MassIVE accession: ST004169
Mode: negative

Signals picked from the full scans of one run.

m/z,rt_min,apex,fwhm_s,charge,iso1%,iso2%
215.114,7.10,2.5e5,15,-,-,-
126.014,7.10,2.4e5,11,-,-,-
111.007,7.10,1.9e5,31,-,-,-
243.014,7.10,1.8e5,13,-,-,-
216.999,7.10,1.6e5,14,-,-,-
167.070,7.10,1.3e5,18,-,-,-
368.086,7.14,1.4e6,15,-,-,-
457.168,7.14,1.4e6,11,1,19,-
98.005,7.14,1.2e6,13,-,-,-
119.033,7.14,1.0e6,27,-,-,-
143.033,7.14,7.8e5,32,-,-,-
71.012,7.14,6.5e5,23,-,-,-
332.073,7.14,4.7e5,23,-,-,-
359.149,7.14,4.4e5,9,-,-,-
275.076,7.14,4.0e5,18,-,-,-
401.128,7.14,2.4e5,7,-,-,-
141.090,7.14,1.7e5,11,-,-,-
227.031,7.14,1.5e5,16,-,-,-
101.023,7.17,1.6e6,138,-,-,-
113.023,7.17,1.6e6,27,-,-,-
339.072,7.17,1.4e6,13,1,16,-
408.143,7.17,1.3e6,11,1,19,-
169.006,7.17,1.2e6,15,-,-,-
313.070,7.17,3.8e5,9,-,-,-
338.076,7.17,3.5e5,15,-,-,-
331.087,7.17,2.8e5,11,-,-,-
114.026,7.17,2.8e5,23,-,-,-
231.050,7.17,2.8e5,32,-,-,-
185.044,7.17,2.7e5,13,-,-,-
372.093,7.17,2.7e5,11,-,-,-
359.118,7.17,2.6e5,9,-,-,-
72.992,7.20,1.5e6,209,-,-,-
187.107,7.20,1.5e6,16,-,-,-
331.070,7.20,1.1e6,27,-,-,-
381.108,7.20,4.9e5,9,-,-,-
225.004,7.20,1.7e5,13,-,-,-
160.009,7.23,1.2e6,14,-,-,-
383.098,7.23,7.5e5,12,1,36,-
187.060,7.23,6.7e5,23,-,-,-
374.149,7.23,6.6e5,7,-,-,-
413.133,7.23,6.3e5,7,-,-,-
231.097,7.23,6.2e5,19,-,-,-
199.025,7.23,5.2e5,180,-,-,-
290.054,7.23,3.5e5,10,-,-,-
346.124,7.23,3.5e5,38,-,-,-
304.069,7.26,1.7e6,12,1,21,-
478.108,7.26,1.6e6,9,-,-,-
603.123,7.26,9.8e5,12,-,-,-
432.127,7.26,9.5e5,10,-,-,-
320.064,7.26,9.1e5,14,-,-,-
123.997,7.26,8.9e5,16,-,-,-
335.094,7.26,6.0e5,21,-,-,-
325.124,7.26,3.6e5,7,-,-,-
456.084,7.26,3.2e5,18,-,-,-
148.070,7.29,7.1e5,23,-,-,-
728.137,7.29,7.1e5,7,-,-,-
397.084,7.29,2.6e5,7,-,-,-
97.028,7.29,2.2e5,20,-,-,-
418.025,7.31,1.8e6,12,-,-,-
123.999,7.31,1.6e6,12,-,-,-
314.065,7.31,1.5e6,14,-,-,-
271.003,7.31,1.3e6,14,-,-,-
124.042,7.31,1.2e6,10,-,-,-
108.011,7.31,1.1e6,16,-,-,-
123.990,7.31,1.1e6,10,-,-,-
111.946,7.31,9.5e5,12,-,-,-
795.063,7.31,5.2e5,7,-,-,-
125.034,7.31,4.1e5,23,-,-,-
261.060,7.31,2.1e5,48,-,-,-
207.015,7.31,2.0e5,23,-,-,-
293.011,7.34,1.2e6,12,-,-,-
999.105,7.34,1.0e6,7,-,-,-
106.979,7.34,7.3e5,14,-,-,-
271.073,7.34,3.9e5,10,-,-,-
222.014,7.34,2.5e5,56,-,-,-
96.008,7.34,1.6e5,10,-,-,-
123.968,7.37,1.3e6,14,-,-,-
124.014,7.37,1.2e6,9,-,-,-
123.991,7.37,7.9e5,16,-,-,-
149.985,7.37,7.7e5,16,-,-,-
376.031,7.37,5.4e5,12,-,-,-
195.007,7.37,3.0e5,23,-,-,-
973.120,7.37,2.8e5,7,-,-,-
912.127,7.40,1.2e6,11,1,36,-
971.125,7.40,7.6e5,7,-,-,-
331.554,7.40,7.5e5,16,-,-,-
318.075,7.40,6.1e5,21,-,-,-
81.951,7.40,5.1e5,10,-,-,-
78.956,7.40,4.9e5,22,-,-,-
128.047,7.40,4.7e5,16,-,-,-
365.134,7.40,2.9e5,16,-,-,-
93.971,7.40,2.4e5,16,-,-,-
87.458,7.40,2.2e5,9,-,-,-
145.067,7.43,6.7e5,14,-,-,-
145.054,7.46,5.5e5,14,-,-,-
285.021,7.46,4.1e5,19,-,-,-
112.050,7.46,4.0e5,132,-,-,-
193.034,7.46,3.3e5,9,-,-,-
493.050,7.46,2.4e5,13,-,-,-
73.567,7.46,2.1e5,20,-,-,-
